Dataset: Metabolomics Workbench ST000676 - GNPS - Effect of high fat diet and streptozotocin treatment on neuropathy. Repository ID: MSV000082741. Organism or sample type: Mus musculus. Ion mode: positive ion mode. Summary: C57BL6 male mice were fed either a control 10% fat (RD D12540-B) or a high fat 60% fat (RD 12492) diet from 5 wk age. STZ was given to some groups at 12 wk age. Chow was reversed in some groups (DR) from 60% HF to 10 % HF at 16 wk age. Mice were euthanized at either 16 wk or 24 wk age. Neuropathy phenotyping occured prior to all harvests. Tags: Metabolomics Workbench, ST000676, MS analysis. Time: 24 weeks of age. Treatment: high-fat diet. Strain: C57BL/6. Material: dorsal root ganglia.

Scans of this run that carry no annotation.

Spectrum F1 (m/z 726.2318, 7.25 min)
339.2890;1000 388.2607;597 585.5207;502 337.2721;202 683.4938;134 585.5529;122 390.2876;107 335.2547;70 462.3091;46 390.2650;41 163.1466;37 335.2671;36 708.5004;33 691.5477;32 363.2961;31 563.5283;29 121.1040;26 335.2371;23

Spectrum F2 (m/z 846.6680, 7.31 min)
788.6145;1000 846.6614;262 184.0734;105 661.6028;17

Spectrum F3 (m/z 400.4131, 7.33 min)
400.4154;1000 344.3496;728 282.3153;301 58.0677;26 296.3362;23 314.3592;12 284.3146;11 282.3406;11 382.3139;9 283.3218;7

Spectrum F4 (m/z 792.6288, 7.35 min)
792.6300;1000 775.6476;141 613.5918;106 184.0726;90 607.5574;60 595.5839;44 186.0765;37 185.0761;36 651.5328;34 612.5911;20 606.5517;16 734.5876;9 790.1154;8 605.5629;6 417.3414;5 187.0790;5

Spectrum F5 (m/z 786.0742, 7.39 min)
184.0729;1000 768.6323;350 588.5736;107 606.5851;94 767.6422;76 264.2693;48 624.5990;38 125.0009;25 185.0755;23 767.6957;20 590.5723;17 786.0833;16 783.6373;16 605.5606;14 604.6016;14 282.2817;14 265.2709;14 623.6329;13

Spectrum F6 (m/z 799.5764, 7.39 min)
781.6390;1000 184.0728;868 619.5830;365 601.5691;284 658.5735;257 799.5765;88 262.2519;79 618.5766;61 657.5723;58 263.2554;52 656.5691;48 600.5717;48 637.5948;36 764.6319;28 603.5881;25 782.6434;22 589.5784;21 788.5999;20

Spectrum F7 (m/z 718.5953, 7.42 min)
340.2944;1000 577.5421;841 341.2948;756 339.2899;642 379.2796;498 378.2766;340 380.2837;265 700.5577;102 576.5459;90 326.2765;79 184.0728;61 464.3059;61 603.5357;61 463.3044;61 575.5376;52 393.2957;47 327.3805;45 325.2739;43

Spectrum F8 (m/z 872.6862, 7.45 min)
687.6276;1000 814.6320;117 184.0732;13 352.2829;12 349.3488;11

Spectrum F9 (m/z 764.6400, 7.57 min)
663.4545;1000 102.1283;528 607.3911;378 551.3287;227 495.2659;176 184.0723;86 579.5333;53 262.2513;44 439.2032;37 762.1406;28 584.5871;21 185.0755;20 602.5811;16 60.0839;14 101.1075;11 186.0759;11 664.4651;11 383.1422;11

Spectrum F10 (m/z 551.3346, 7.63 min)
495.2624;1000 439.2018;357 383.1390;223 327.0775;156

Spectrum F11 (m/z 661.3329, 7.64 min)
339.2891;1000 340.2927;950 644.5375;733 626.5285;702 362.2768;270 287.2359;209 361.2896;202 270.2303;152 265.2581;145 361.2649;132 203.1780;113 269.2299;83 248.2447;72 177.1673;71 288.2355;69 247.2472;60 607.3932;50 171.1157;50

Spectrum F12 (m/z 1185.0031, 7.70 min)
522.5586;1000 1185.0187;133 813.7010;32 782.6403;24 782.6650;23 521.4919;20 602.5854;16 787.6732;15 783.6398;14 521.5175;12 784.6393;10

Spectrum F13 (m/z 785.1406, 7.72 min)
604.5939;1000 265.2719;649 622.6057;545 264.2681;536 605.6016;235 623.6119;175 603.5986;170 621.5995;161 266.2734;141 283.2836;130 606.5993;101 622.6400;97 591.5812;94 643.5945;94 602.5890;82 603.5792;81 607.6213;64 605.6485;64

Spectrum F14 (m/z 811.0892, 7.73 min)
630.6132;1000 648.6275;713 751.5746;418 627.5847;288 264.2669;261 629.5980;220 184.0733;218 265.2690;182 649.6426;110 631.6162;110 602.5977;101 266.2733;67 632.6360;67 620.5911;65 646.6146;65 282.2766;61 618.6015;58 752.5669;58

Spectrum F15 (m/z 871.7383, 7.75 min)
813.6852;1000 184.0731;161 871.7380;160 686.6204;17 795.6660;11

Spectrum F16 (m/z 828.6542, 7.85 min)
793.6725;1000 810.6727;790 811.6843;774 666.6392;638 648.6257;626 631.6197;319 630.6091;263 613.6117;103 264.2672;91 649.6339;64 184.0735;63 647.6181;59 629.6100;55 265.2707;49 262.2533;35 263.2564;35 618.6071;28 628.6030;22

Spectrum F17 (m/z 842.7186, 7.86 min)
184.0734;1000 766.6570;812 604.6039;367 784.6678;250 264.2694;98 59.0634;91 586.5932;80 839.9932;73 622.6138;48

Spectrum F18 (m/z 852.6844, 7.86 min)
852.6750;1000 834.6818;501 672.6266;146 654.6243;109 184.0736;45 264.2712;40 793.5858;22 690.6432;14 290.2841;12 642.6144;12 794.6609;11 792.6651;11 630.6187;10 185.0758;10 642.6404;10 711.5964;9 834.1501;8 784.6722;7

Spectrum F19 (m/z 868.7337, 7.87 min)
868.7324;1000 792.6711;386 630.6177;169 810.6801;118 612.6032;43 264.2679;41 59.0630;36 648.6232;30 865.9590;13

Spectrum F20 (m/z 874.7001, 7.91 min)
689.6423;1000 816.6495;329 184.0729;33 352.2840;17 425.3970;13

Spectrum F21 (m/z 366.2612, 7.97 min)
88.1133;1000 366.2635;321 279.0954;38 284.3039;27 127.0847;12 88.0776;11

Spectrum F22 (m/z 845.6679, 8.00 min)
666.6398;1000 828.6897;929 625.6273;863 787.6802;492 648.6280;477 660.6013;336 607.6219;321 184.0728;252 624.6320;250 59.0626;156 185.0760;75 606.6180;60 787.6135;54 836.6547;46 186.0754;43 659.5989;42 810.6791;41 786.6769;38

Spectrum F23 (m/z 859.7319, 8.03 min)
801.6840;1000 184.0723;178 674.6218;54 675.6124;22 833.6646;21 660.6030;20 783.6445;19 624.6275;17 842.6995;16 824.6897;15 786.7018;12 718.6777;10

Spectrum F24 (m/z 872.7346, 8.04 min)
872.7351;1000 687.6275;958 814.6938;83 652.6468;59 184.0728;40 651.6420;29 634.6252;28 633.6362;17 352.2834;15 59.0631;14 796.6567;13

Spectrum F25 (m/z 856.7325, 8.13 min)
856.7252;1000 780.6709;259 618.6181;115 798.6809;74 184.0729;57 264.2676;28 600.6017;27 59.0631;26 838.7038;23 636.6265;17 853.9774;9 676.6536;8 694.6638;7 796.5464;7 658.6354;6

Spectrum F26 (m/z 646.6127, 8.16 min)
628.6012;1000 646.6053;581 262.2525;203 629.5531;155 264.2685;155 610.5853;84 611.5414;62 287.2351;58 269.2256;33 280.2631;30 361.2722;27 368.4250;27 598.5798;23 252.2670;20 282.2849;19 341.3015;17 250.2524;15 616.6166;13

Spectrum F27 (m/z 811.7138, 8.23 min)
631.6204;1000 649.6309;403 264.2686;305 630.6177;211 265.2720;204 633.6369;203 619.6199;163 648.6243;74 252.2687;55 809.0889;41 385.3851;38 793.6692;37 632.6331;36 618.6166;35 384.3839;34 253.2720;32 282.2793;29 283.2837;16

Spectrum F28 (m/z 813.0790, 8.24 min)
632.6261;1000 650.6395;633 264.2685;372 265.2703;323 631.6205;245 794.6894;159 634.6362;128 633.6340;118 266.2761;107 184.0732;102 620.6214;98 630.6161;94 649.6295;57 651.6451;49 282.2786;38 253.2692;33 252.2664;31 648.6312;27

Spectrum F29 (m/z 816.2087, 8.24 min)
184.0727;1000 185.0754;94 797.6873;52 125.0002;51 798.6907;43 813.0920;22 814.0942;21 86.0982;19

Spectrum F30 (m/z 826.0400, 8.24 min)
807.6869;1000 645.6342;354 627.6359;182 262.2528;114 646.6441;95 664.6634;77 766.6073;77 663.6550;63 263.2565;54 664.6859;42 815.6965;34 626.6324;30 644.6352;25 265.2729;22 184.0690;19 644.6061;19 642.6016;19 663.6838;17

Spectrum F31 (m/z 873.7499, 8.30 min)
815.7011;1000 873.7546;895 184.0731;158 688.6289;154 797.6980;101 796.6951;24 689.6440;23 635.6409;22 634.6418;17 687.6273;13 633.6349;11 856.7156;11 838.6933;10

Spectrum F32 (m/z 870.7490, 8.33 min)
794.6853;1000 184.0734;506 632.6340;448 812.6972;308 614.6221;118 264.2684;115 59.0635;97 650.6439;78 867.9391;77

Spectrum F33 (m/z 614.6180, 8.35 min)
579.5329;1000 614.6188;875 264.2673;641 341.3037;478 313.2737;453 327.2886;109 597.5483;69 239.2363;12 267.2686;12 578.6287;10

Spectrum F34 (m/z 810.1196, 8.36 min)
630.6162;1000 264.2681;445 419.3543;409 648.6276;409 669.6277;165 392.2936;152 792.6974;137 632.6246;125 618.6106;110 252.2703;103 792.6520;69 421.3735;68 184.0696;67 282.2766;61 632.6506;58 792.6691;54 294.3156;48 345.3165;39

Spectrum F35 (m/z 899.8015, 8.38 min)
899.7990;1000 794.6832;345 812.6943;180 632.6344;124 839.6943;115 841.7186;34 264.2679;33 714.6440;32 88.1131;26 509.5571;20 650.6392;19 780.6440;17 614.6318;17 508.5417;16 184.0734;16 354.4086;10 795.6859;9 614.6039;8

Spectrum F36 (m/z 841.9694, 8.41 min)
184.0734;1000 824.6954;931 782.6263;590 662.6430;315 644.6324;239 658.6382;195 823.7076;127 679.6772;108 839.6959;101 661.6695;90 781.6294;71 264.2692;65 817.7150;55 632.6299;51 657.6344;49

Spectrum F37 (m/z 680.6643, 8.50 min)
663.4507;1000 575.5010;356 407.3147;328 607.3888;287 383.3148;241 551.3271;194 495.2641;173 680.6617;66 439.2039;40 409.3304;32 381.2970;24 263.2355;18 662.6387;17 354.4064;14 383.1411;12 603.5298;12

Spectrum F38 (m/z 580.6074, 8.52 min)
580.6039;1000 302.1454;299 301.1411;289 522.5616;216 562.5914;158 268.3001;129 312.3264;33 563.5551;27 563.5910;27 286.3044;25 59.0630;24 517.4421;20 578.7715;20 548.5811;16 284.2948;13 517.4661;13 282.3039;9 562.5334;9

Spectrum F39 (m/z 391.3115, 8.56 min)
149.0232;1000 167.0335;124 279.1571;76 71.0879;29 113.1338;24 261.1478;21 121.0283;18 57.0730;18

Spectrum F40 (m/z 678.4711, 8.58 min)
678.4805;1000 660.6569;537 661.4597;180 292.3038;138 580.5367;137 293.3012;118 648.6577;114 563.5149;97 661.4347;81 354.4015;74 294.3090;61 661.5696;57 281.3085;56 247.1991;44 563.5508;35 550.5959;35 517.5253;34 642.6010;28

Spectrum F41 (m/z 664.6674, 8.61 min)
608.3873;1000 664.6716;648 552.3316;581 496.2686;572 646.6452;498 495.2650;204 440.2080;157 551.3275;155 264.2690;152 607.3940;83 606.6075;82 439.2068;75 647.5447;59 629.5325;42 384.1431;40 383.1401;39 629.5577;32 646.5706;30

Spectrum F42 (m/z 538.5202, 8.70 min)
538.5195;1000 426.3991;154 338.3834;30 352.3942;21 480.2699;16 282.3151;15 408.3945;14 492.5484;11 520.5615;10 354.4139;10 520.5062;9 520.5898;9 146.0807;7 71.0842;6 59.0604;5 301.1460;5 299.3174;5 167.9915;5

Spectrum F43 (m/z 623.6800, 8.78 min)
536.5770;1000 623.6801;469 88.1130;193 284.2957;15

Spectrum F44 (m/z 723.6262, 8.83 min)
706.4970;1000 723.6245;489 663.4503;354 607.3864;93 580.3604;69 608.5723;57 495.2693;55 551.3228;48 453.2274;34 705.5107;31 59.0628;29 454.2189;25 705.4944;23 705.6860;23 579.3608;17 664.4415;15 590.4581;14 582.5587;14

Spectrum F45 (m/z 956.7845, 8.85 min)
898.7245;1000 873.7122;314 184.0730;68 872.6973;31 896.6644;31 874.6263;27 896.5894;20 896.7236;12 896.6970;12 872.7378;11 895.8430;10 894.7334;10

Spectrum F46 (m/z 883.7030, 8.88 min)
872.7095;1000 883.6938;270 835.6138;134 184.0730;109 873.7131;100 711.6229;79 504.3440;17 689.6500;16 836.6210;14

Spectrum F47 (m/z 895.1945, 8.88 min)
835.6190;1000 711.6257;884 836.6214;751 895.1948;466 712.6274;465 689.6401;306 690.6492;124 146.9818;117 892.8332;41 467.2509;31

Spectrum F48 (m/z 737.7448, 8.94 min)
737.7475;1000 720.5196;423 88.1133;192 702.5771;172 632.6310;110 579.5309;86 650.6476;84 432.2865;30 453.5282;29 264.2643;27 431.2917;26 604.5228;23 179.0007;22 452.5144;20 684.5765;19 439.3605;15 440.3739;14 184.0707;13

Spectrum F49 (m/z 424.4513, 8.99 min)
424.4552;1000 282.3132;170 284.3251;63 296.3328;38 300.3240;36 407.3138;26 60.0471;25 298.3081;15 228.2327;13 365.1797;13 323.2283;12 58.0668;12 341.1791;8 340.3896;8 336.3835;8 149.0224;8 89.0589;6 71.0895;6

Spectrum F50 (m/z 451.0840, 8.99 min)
59.0639;1000 60.0651;405 88.1098;109 350.3424;109

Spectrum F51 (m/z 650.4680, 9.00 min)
650.4675;1000 632.6315;423 264.2669;158 614.6282;41 647.4624;25 282.2775;23 443.2991;12 444.2961;12 292.1208;10 592.6313;8 252.2634;8 368.3835;7 602.6404;7 563.6008;5 328.3202;5 350.1848;5 349.1775;5 594.3912;5

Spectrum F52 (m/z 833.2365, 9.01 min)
833.2371;1000 691.6450;230 692.6552;167 356.0677;114 355.0695;87 690.6479;47 184.0733;47 281.0483;40 282.0512;38 221.0822;35 341.0211;31 342.0187;28 648.6242;26 429.0831;25 281.0633;19 578.1135;17 648.5950;16 430.0876;16

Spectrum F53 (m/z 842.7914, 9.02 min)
452.5186;1000 680.6943;148 184.0730;122 662.6793;70 824.7303;20 657.5854;20 701.6675;13 824.7029;10 784.5787;10

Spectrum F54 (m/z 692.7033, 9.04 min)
577.5166;1000 692.6978;975 414.2697;555 413.2668;371 301.1412;183 302.1446;134 675.4988;84 59.0634;70 634.6702;50 674.6588;38 657.6533;37 675.4417;28 675.7288;21 414.4433;21 675.6196;18 634.6276;17 634.6439;17 674.6924;16

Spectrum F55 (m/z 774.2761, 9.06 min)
774.2719;1000 184.0715;208 221.0818;169 757.2637;114 757.2420;87 370.1208;86 339.2905;84 371.1179;74 659.5899;68 223.0853;67 281.0511;56 222.0872;52 369.1139;51 633.5688;50 283.0451;47 207.0368;47 731.4997;45 147.0632;42

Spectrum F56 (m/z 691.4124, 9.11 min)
413.2651;1000 691.4171;304 301.1413;263 413.4556;151 412.4539;110 576.5001;18

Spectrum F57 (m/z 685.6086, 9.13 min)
685.6174;1000 412.3489;305 552.5043;276 411.3480;200 468.4135;90 384.3185;66 440.3829;65 551.5037;51 383.3116;51 524.4750;48 580.5353;38 439.3806;34 467.4073;26 523.4752;16 239.2362;11 496.4504;10 496.4310;8 398.3392;6

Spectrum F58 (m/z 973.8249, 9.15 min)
886.7244;1000 872.7080;698 184.0727;82 873.7172;26 452.5211;20 894.6999;17 914.6581;15 913.5955;14

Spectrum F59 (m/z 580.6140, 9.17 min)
302.1444;1000 301.1400;912 548.5781;226 563.5594;50 59.0628;26 563.5923;25 517.4598;24 301.1895;22 282.3221;19 562.5876;19 562.6127;18 300.1881;14

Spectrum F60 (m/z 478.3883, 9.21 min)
88.1129;1000 478.3890;750

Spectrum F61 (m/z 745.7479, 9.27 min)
467.5383;1000 466.5318;596 355.4102;69 354.4092;62 88.1125;42 604.5468;22 641.6259;15 604.5165;14

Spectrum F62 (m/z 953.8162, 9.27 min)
640.6268;1000 279.1603;351 895.6927;294 675.6555;205 205.0860;121 675.6845;97 149.0213;59 360.3520;57 184.0711;44 893.6703;38 836.6187;37 876.5542;36 675.7109;30 622.3251;30 893.7336;23 658.6367;22 950.7209;21 658.6612;20

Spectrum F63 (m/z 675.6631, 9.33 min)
640.6286;1000 360.3520;162 675.6669;113 658.6397;27

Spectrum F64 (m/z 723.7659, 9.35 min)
688.6318;1000 663.4548;575 426.4020;293 723.7615;202 425.3966;181 607.3850;172 337.2767;144 338.2799;121 551.3307;113 339.2872;98 495.2640;89 706.6368;82 340.2953;80 705.6981;78 424.3858;76 423.3799;53 88.1130;51 608.5698;48

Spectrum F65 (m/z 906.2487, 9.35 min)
906.2563;1000 429.0881;180 355.0717;111 341.0184;52 281.0538;43 818.8046;33 283.2669;20 504.3412;18 221.0830;18 689.6337;15 894.6722;12 267.0005;11 628.6235;10 207.0303;9 818.8284;9 717.6733;8 618.4926;8 147.0681;7

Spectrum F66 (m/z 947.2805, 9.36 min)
947.2902;1000 859.6229;52 59.0638;29 894.6722;22 923.7490;18 922.7173;18 888.7504;18 864.6581;18 860.5873;17 835.7029;17 680.6230;16 887.5538;15 910.8571;13 859.7098;9 718.6814;8 424.4712;6

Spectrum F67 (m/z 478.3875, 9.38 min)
88.1133;1000 478.3893;863

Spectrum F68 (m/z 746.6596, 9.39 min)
605.5524;1000 425.4025;738 184.0740;656 711.6297;301 729.6365;250 687.6883;178 355.4042;167 287.2383;161 631.5699;140 729.6645;125 729.7412;118 361.2687;117 711.6711;117 680.6143;114 468.5359;110 203.1793;95 467.5367;74 339.2920;72

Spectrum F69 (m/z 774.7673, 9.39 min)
774.7767;1000 339.2892;231 184.0717;161 659.6006;124 338.3393;107 383.4370;107 757.6852;95 88.1126;94 687.6748;75 382.4455;54 756.7332;49 414.2756;48 633.5601;44 716.6935;42 687.6240;41 659.5641;35 739.7016;32 385.2674;31

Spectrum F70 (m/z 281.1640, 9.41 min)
151.0288;1000 150.0267;806 149.0229;539 281.1643;215 207.0898;177 206.0902;67 205.0848;37 123.0327;36 121.0285;35 122.0297;24 94.0385;13 93.0365;11 239.1587;11

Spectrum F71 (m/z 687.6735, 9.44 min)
687.6679;1000 392.2901;262 391.2848;200 149.0225;150 606.6468;112 338.3418;103 280.1617;86 350.3336;83 279.1577;62 346.3599;56 669.6858;33 150.0268;28 409.3099;26 414.2792;21 205.0902;20 336.3690;19 406.4038;15 203.1777;14

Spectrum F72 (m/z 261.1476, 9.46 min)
98.9785;1000 99.9775;538 201.0704;318 219.9593;266 201.0565;222 159.9948;170 158.9895;169 140.0058;133 159.0358;113 160.0413;57

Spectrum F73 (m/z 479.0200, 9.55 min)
88.1130;1000 89.1166;158 428.3353;15 284.3335;12 413.2676;11

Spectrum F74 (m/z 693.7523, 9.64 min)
693.7585;1000 592.6393;910 578.5259;409 102.1278;224 414.2662;148 606.6461;117 415.2720;98 635.6849;70 413.2648;68 302.1443;62 579.5546;39 676.4779;35 606.6746;35 303.1423;22 676.5770;21 301.1339;21 620.6940;20 579.5378;20
